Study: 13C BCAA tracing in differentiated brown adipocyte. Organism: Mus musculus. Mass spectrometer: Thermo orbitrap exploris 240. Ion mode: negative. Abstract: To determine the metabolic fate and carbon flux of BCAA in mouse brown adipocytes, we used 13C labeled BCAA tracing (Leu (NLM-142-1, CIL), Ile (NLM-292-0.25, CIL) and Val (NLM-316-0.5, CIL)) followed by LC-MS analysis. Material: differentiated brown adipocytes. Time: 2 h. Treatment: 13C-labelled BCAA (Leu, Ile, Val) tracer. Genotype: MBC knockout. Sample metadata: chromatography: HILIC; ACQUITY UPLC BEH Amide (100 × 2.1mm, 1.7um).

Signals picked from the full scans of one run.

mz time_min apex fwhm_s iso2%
172.9579 1.38 4.0e5 9 -
124.9716 1.38 2.7e5 36 -
179.0382 1.38 2.0e5 19 -
232.9249 1.38 2.0e5 9 -
274.0757 1.38 1.2e5 15 -
338.9853 1.38 9.3e4 25 -
239.0773 1.38 8.8e4 17 -
154.9475 1.38 8.1e4 7 -
254.9611 1.38 8.0e4 8 -
381.0510 1.38 6.8e4 10 -
345.1008 1.38 6.6e4 13 -
115.0765 1.40 7.1e5 14 -
197.0223 1.40 6.9e5 8 -
224.0413 1.40 3.8e5 8 -
160.9744 1.40 3.1e5 13 -
199.0192 1.40 2.0e5 8 -
121.9441 1.40 1.8e5 44 -
354.9984 1.40 1.5e5 10 -
118.0147 1.40 1.1e5 17 -
265.0752 1.40 8.3e4 10 -
221.0667 1.41 7.8e5 8 -
163.0612 1.41 6.8e5 10 -
205.9677 1.41 2.1e5 13 -
251.1138 1.41 2.0e5 9 -
247.9177 1.41 1.2e5 39 -
336.9891 1.41 1.2e5 23 -
149.0454 1.41 8.2e4 10 -
419.3014 1.41 6.9e4 6 -
87.0087 1.43 5.4e5 7 -
163.0071 1.43 2.3e5 11 -
145.0507 1.43 1.4e5 10 -
357.0139 1.43 1.4e5 12 -
282.1099 1.43 1.2e5 7 -
284.1255 1.43 1.2e5 9 -
413.1816 1.43 8.0e4 8 -
349.9684 1.43 7.3e4 21 -
179.0562 1.44 3.2e5 9 -
250.1166 1.44 1.4e5 41 -
325.1255 1.44 1.0e5 10 -
178.0157 1.44 1.0e5 13 -
394.9230 1.44 7.8e4 8 -
263.1031 1.44 7.5e4 5 -
71.0139 1.46 3.9e5 7 -
119.0350 1.46 3.5e5 40 -
205.0347 1.46 2.8e5 16 -
163.0401 1.46 2.7e5 18 -
209.0126 1.46 1.6e5 8 -
484.8925 1.46 8.6e4 24 -
315.0725 1.46 7.4e4 6 -
101.0244 1.47 7.8e5 8 -
331.9979 1.47 5.9e5 18 -
207.9535 1.47 4.9e5 31 -
171.1027 1.47 2.5e5 17 -
209.0669 1.47 1.9e5 10 -
457.3032 1.47 1.2e5 13 -
363.0040 1.47 9.3e4 6 -
354.0046 1.47 8.2e4 10 -
335.9921 1.47 7.5e4 24 -
416.9049 1.47 7.3e4 10 -
228.9442 1.47 6.9e4 12 -
365.0010 1.47 6.6e4 9 -
190.9428 1.49 6.4e5 7 -
286.9290 1.49 2.8e5 53 -
201.9064 1.49 1.3e5 35 -
374.8798 1.49 1.1e5 13 -
308.9942 1.50 4.7e5 8 -
190.9586 1.50 4.6e5 9 -
333.9951 1.50 3.8e5 16 -
310.9911 1.50 3.3e5 9 -
274.9489 1.50 2.7e5 52 -
124.9841 1.50 2.1e5 39 -
332.8955 1.50 2.0e5 38 -
193.0257 1.50 1.8e5 23 -
118.0502 1.50 1.7e5 30 -
287.9946 1.50 1.6e5 70 -
347.9712 1.50 1.1e5 20 -
348.8686 1.50 9.9e4 6 -
80.9652 1.50 9.3e4 17 -
312.9884 1.50 6.7e4 3 -
186.0774 1.52 1.4e5 34 -
292.9312 1.52 1.2e5 23 -
632.8015 1.52 8.3e4 16 -
347.8608 1.52 8.1e4 31 -
501.8443 1.52 6.3e4 8 -
151.0072 1.53 7.5e5 10 -
401.8955 1.53 5.1e5 15 -
135.9210 1.53 9.6e4 24 -
390.8534 1.53 8.2e4 17 -
545.9358 1.53 8.2e4 11 -
201.0071 1.53 7.5e4 20 -
366.9805 1.53 6.8e4 10 -
126.9359 1.53 6.5e4 9 -
231.9436 1.54 5.9e5 40 -
162.9399 1.54 4.0e5 40 -
485.8699 1.54 1.8e5 17 -
612.8337 1.54 1.6e5 12 -
244.8974 1.54 1.5e5 29 -
192.9398 1.54 1.2e5 12 -
180.0302 1.54 9.5e4 54 -
618.8248 1.54 9.3e4 14 -
285.9433 1.54 9.2e4 12 -
339.0041 1.54 8.7e4 5 -
334.9170 1.54 7.7e4 8 -
203.0495 1.54 6.7e4 14 -
192.9529 1.56 5.0e5 12 -
383.9076 1.56 2.2e5 13 -
358.9065 1.56 1.7e5 17 -
120.0610 1.56 1.6e5 17 -
298.9913 1.56 1.4e5 9 -
235.9849 1.56 1.4e5 13 -
327.0047 1.56 1.1e5 16 -
329.0018 1.56 8.8e4 8 -
95.9761 1.56 8.7e4 6 -
397.0277 1.56 8.2e4 35 -
439.0571 1.56 7.6e4 9 -
338.9093 1.56 7.3e4 8 -
112.9993 1.56 6.8e4 12 -
330.9806 1.56 6.2e4 9 -
418.8633 1.57 7.4e5 14 -
406.8834 1.57 5.2e5 15 -
291.9004 1.57 3.2e5 21 -
379.9136 1.57 3.1e5 12 -
384.9013 1.57 3.0e5 11 -
170.9967 1.57 2.8e5 3 -
277.9235 1.57 2.6e5 19 -
487.8671 1.57 2.5e5 16 -
417.8722 1.57 1.4e5 37 -
202.0986 1.57 1.4e5 14 -
379.9944 1.57 1.3e5 13 -
289.9802 1.57 1.3e5 13 -
112.0041 1.57 1.0e5 14 -
338.0416 1.57 8.7e4 39 -
630.8047 1.57 8.7e4 15 -
223.9272 1.57 7.4e4 9 -
184.9384 1.57 7.0e4 32 -
203.0867 1.59 4.6e5 10 -
614.8306 1.59 2.5e5 15 -
188.9634 1.59 2.3e5 15 -
249.9107 1.59 1.3e5 10 -
113.9914 1.59 1.2e5 7 -
360.9035 1.59 9.6e4 20 -
120.0639 1.59 8.0e4 20 -
293.8978 1.59 6.8e4 10 -
201.0176 1.59 6.2e4 12 -
420.8603 1.60 3.6e5 16 32
294.9783 1.60 1.7e5 10 -
276.9297 1.60 1.6e5 15 -
382.0101 1.60 1.6e5 13 -
419.1137 1.60 1.2e5 10 -
384.0070 1.60 1.1e5 16 -
503.8410 1.60 1.1e5 17 -
148.9702 1.60 9.0e4 26 -
227.2019 1.60 8.6e4 26 -
377.9084 1.60 6.8e4 15 -
416.8662 1.62 5.4e5 16 -
285.1822 1.62 4.8e5 20 -
190.9577 1.62 4.8e5 11 -
261.1376 1.62 3.5e5 11 -
91.0586 1.62 2.8e5 25 -
370.9934 1.62 2.3e5 12 -
419.8667 1.62 1.2e5 13 -
336.9131 1.62 1.2e5 18 -
188.9710 1.62 1.1e5 15 -
365.9965 1.62 9.5e4 10 -
137.9867 1.62 8.9e4 21 -
201.0585 1.62 7.1e4 16 -
415.1196 1.63 7.7e5 12 64
190.9441 1.63 7.5e5 7 -
188.9590 1.63 5.2e5 13 -
366.0149 1.63 4.3e5 10 -
164.0214 1.63 4.3e5 117 -
120.0598 1.63 3.8e5 10 -
381.9105 1.63 3.8e5 13 -
288.9260 1.63 2.2e5 44 -
202.0954 1.63 2.0e5 10 -
188.9669 1.63 1.9e5 11 -
84.0091 1.63 1.7e5 12 -
188.9397 1.63 1.7e5 18 -
202.0546 1.63 1.6e5 15 -
363.9995 1.63 1.5e5 9 -
298.1046 1.63 1.1e5 10 -
118.9927 1.63 1.1e5 9 -
384.9344 1.63 8.8e4 5 -
206.0204 1.63 8.6e4 22 -
381.9914 1.63 8.3e4 17 -
194.9504 1.63 7.8e4 14 -
114.0197 1.63 7.2e4 15 -
315.2541 1.63 6.9e4 9 -
190.9435 1.65 8.0e5 12 -
288.1567 1.65 7.0e5 14 -
255.9746 1.65 4.5e5 5 -
116.0435 1.65 2.1e5 30 -
202.0920 1.65 1.9e5 8 -
188.9637 1.65 1.7e5 6 -
296.9941 1.65 1.6e5 15 -
212.0335 1.65 1.3e5 5 -
382.9375 1.65 1.2e5 8 -
369.0153 1.65 1.1e5 9 -
407.8866 1.65 1.0e5 15 -
292.1404 1.65 1.0e5 7 -
99.0087 1.65 9.2e4 19 -
296.9756 1.65 8.8e4 12 -
134.8947 1.65 8.8e4 38 -
271.9488 1.65 7.1e4 4 -
305.8764 1.65 6.9e4 37 -
321.9894 1.66 3.8e5 8 67
188.9609 1.66 3.7e5 13 -
188.9410 1.66 3.1e5 5 -
353.9964 1.66 3.1e5 8 -
340.9519 1.66 1.7e5 6 -
149.9593 1.66 9.8e4 14 -
263.1347 1.66 9.4e4 16 -
425.9298 1.66 8.5e4 5 -
416.0219 1.66 7.7e4 8 -
404.8945 1.66 7.0e4 3 -
368.0118 1.68 2.3e5 11 -
149.0456 1.68 2.1e5 11 -
616.8277 1.68 2.1e5 14 -
101.0608 1.68 1.4e5 15 -
717.4720 1.68 1.2e5 11 -
338.9091 1.68 7.7e4 6 -
266.8785 1.68 7.3e4 10 -
615.8340 1.68 7.2e4 16 -
293.8979 1.68 7.0e4 4 -
351.9992 1.69 4.4e5 8 -
316.9214 1.69 3.6e5 39 -
323.0098 1.69 2.2e5 6 -
325.0069 1.69 1.3e5 5 -
334.9169 1.69 8.3e4 6 -
116.9286 1.70 8.1e5 19 -
225.0367 1.70 1.6e5 9 -
251.0060 1.70 7.8e4 13 -
291.9775 1.70 7.7e4 7 -
121.0314 1.70 6.7e4 14 -
482.8957 1.70 6.2e4 7 -
203.0874 1.72 1.6e5 5 -
198.0174 1.72 1.3e5 9 -
221.0667 1.72 1.2e5 8 -
341.0405 1.72 1.0e5 34 -
132.0303 1.72 6.7e4 10 -
356.0095 1.72 6.6e4 5 -
130.9573 1.72 6.2e4 7 -
193.0719 1.73 6.3e5 8 -
163.0400 1.73 1.5e5 11 -
352.9574 1.73 1.2e5 7 -
354.9543 1.73 1.0e5 8 -
169.0273 1.73 1.0e5 8 -
168.9994 1.73 7.5e4 14 -
157.0143 1.73 7.5e4 10 -
113.0245 1.75 6.8e5 5 -
175.0183 1.75 5.1e5 24 -
179.0562 1.75 2.9e5 18 -
205.0345 1.75 7.5e4 11 -
109.0408 1.76 1.2e5 28 -
254.0519 1.76 8.2e4 8 -
259.9960 1.76 6.5e4 12 -
99.0087 1.77 8.1e4 8 -
191.0562 1.79 6.6e4 8 -
163.0183 1.80 2.7e5 17 -
306.1561 1.83 1.6e5 12 -
149.0608 1.83 8.3e4 12 -
165.0768 1.83 6.5e4 9 -
211.0362 1.84 8.9e4 15 -
278.1247 1.86 1.6e5 12 -
126.0561 1.86 6.4e4 18 -
247.0589 1.88 1.5e5 13 -
298.0782 1.88 7.3e4 14 -
343.1030 1.90 8.6e4 12 -
217.0031 1.91 2.5e5 17 -
235.9738 1.91 1.0e5 56 -
305.1720 1.91 9.0e4 18 -
203.0326 1.93 6.8e4 15 -
304.0789 1.94 5.0e5 7 -
270.0833 1.94 3.4e5 8 -
143.9915 1.94 3.3e5 15 -
240.0362 1.94 2.8e5 18 -
359.0776 1.94 2.6e5 9 -
312.0939 1.94 7.1e4 11 -
156.9908 1.95 3.8e5 51 -
134.0472 1.95 3.6e5 7 -
118.9696 1.95 8.6e4 12 -
401.2404 1.95 6.2e4 8 -
277.0598 1.97 5.8e5 5 -
332.0593 1.97 5.5e5 6 39
116.9725 1.97 2.9e5 14 -
169.0273 1.97 1.9e5 5 -
279.0551 1.97 1.8e5 17 -
257.0798 1.97 1.6e5 7 -
285.0749 1.97 1.5e5 8 -
208.9346 1.97 1.0e5 2 -
259.0770 1.97 6.7e4 4 -
183.1027 1.98 6.9e5 4 -
171.1027 1.98 3.6e5 29 -
256.9614 1.98 3.3e5 8 -
292.8917 1.98 1.3e5 23 -
184.0382 1.98 1.2e5 5 -
338.9638 1.98 1.2e5 9 -
262.0934 1.98 1.1e5 9 -
251.1138 1.98 1.0e5 7 -
316.9824 1.98 8.5e4 7 -
99.0451 1.98 7.8e4 7 -
272.9913 1.98 7.7e4 5 -
196.9944 1.99 8.7e5 14 -
179.0350 1.99 8.4e5 4 -
292.9461 1.99 6.7e5 20 -
296.0825 1.99 6.2e5 8 -
177.0769 1.99 5.4e5 9 -
174.9548 1.99 5.2e5 15 -
228.9842 1.99 4.9e5 15 -
309.1194 1.99 4.4e5 8 -
202.0722 1.99 4.4e5 10 -
270.9949 1.99 4.2e5 5 -
374.8942 1.99 3.4e5 16 -
233.9244 1.99 3.2e5 21 -
310.9023 1.99 3.0e5 10 -
163.0400 1.99 2.5e5 8 -
234.9215 1.99 2.0e5 20 -
211.9732 1.99 1.8e5 16 -
250.9687 1.99 1.7e5 10 -
434.8613 1.99 1.5e5 16 -
249.0981 1.99 1.5e5 9 -
155.9470 1.99 1.5e5 14 -
237.0981 1.99 1.3e5 9 -
434.0264 1.99 1.3e5 5 -
203.0563 1.99 1.2e5 8 -
234.9760 1.99 1.1e5 18 -
213.1498 1.99 1.1e5 10 -
256.1920 1.99 1.1e5 5 -
191.0926 1.99 1.0e5 9 -
169.0870 1.99 9.7e4 12 -
154.0371 1.99 9.4e4 21 -
293.9456 1.99 9.3e4 19 -
197.9939 1.99 8.5e4 14 -
205.0718 1.99 8.5e4 18 -
275.0862 1.99 8.4e4 15 -
198.9912 1.99 8.3e4 7 -
207.1028 1.99 7.4e4 4 -
327.0213 1.99 7.1e4 9 -
311.9018 1.99 6.2e4 25 -
237.0617 2.01 8.9e5 17 -
154.9906 2.01 8.0e5 13 36
173.9575 2.01 7.6e5 16 -
293.1761 2.01 6.5e5 16 -
85.0295 2.01 6.2e5 25 -
134.0473 2.01 5.9e5 8 -
165.0669 2.01 5.2e5 14 -
281.1244 2.01 4.7e5 11 -
164.0353 2.01 4.7e5 14 -
193.0175 2.01 4.3e5 13 -
175.0248 2.01 4.0e5 14 -
249.1134 2.01 3.3e5 7 -
197.0569 2.01 2.4e5 22 -
191.0019 2.01 2.3e5 15 -
203.0859 2.01 2.1e5 23 -
187.1340 2.01 2.1e5 10 -
474.1303 2.01 1.9e5 6 -
159.0662 2.01 1.8e5 12 -
434.2661 2.01 1.8e5 4 -
213.0882 2.01 1.8e5 7 -
159.1027 2.01 1.7e5 14 -
162.0772 2.01 1.6e5 12 -
265.1083 2.01 1.4e5 13 -
374.9486 2.01 1.4e5 15 -
223.0824 2.01 1.3e5 8 -
233.9788 2.01 1.3e5 15 -
245.1396 2.01 1.2e5 4 -
190.9655 2.01 1.2e5 9 -
340.1069 2.01 1.1e5 5 -
227.1654 2.01 1.0e5 18 -
218.9966 2.01 1.0e5 14 -
352.9376 2.01 1.0e5 15 -
257.0155 2.01 9.6e4 14 -
207.0817 2.01 8.6e4 3 -
291.0545 2.01 8.4e4 4 -
222.0984 2.01 8.1e4 11 -
181.0871 2.01 7.3e4 8 -
143.0714 2.01 7.0e4 19 -
145.0143 2.01 6.6e4 23 -
222.0702 2.01 6.4e4 9 -
201.0709 2.01 6.2e4 5 -
160.0517 2.01 6.2e4 10 -
202.0848 2.02 6.0e5 19 -
80.9168 2.02 5.4e5 7 -
78.9189 2.02 5.1e5 7 -
117.0194 2.02 4.9e5 28 -
151.0652 2.02 4.7e5 15 -
396.9307 2.02 3.8e5 14 -
355.0879 2.02 3.6e5 14 -
311.1689 2.02 2.9e5 9 -
281.2488 2.02 2.8e5 16 -
325.1846 2.02 2.6e5 10 -
319.0106 2.02 2.5e5 15 -
172.9911 2.02 2.2e5 14 -
330.9020 2.02 2.2e5 15 -
117.0365 2.02 2.2e5 12 -
255.9607 2.02 1.7e5 16 -
199.9782 2.02 1.6e5 13 -
195.0508 2.02 1.6e5 11 -
429.2645 2.02 1.3e5 4 -
297.1531 2.02 1.2e5 10 -
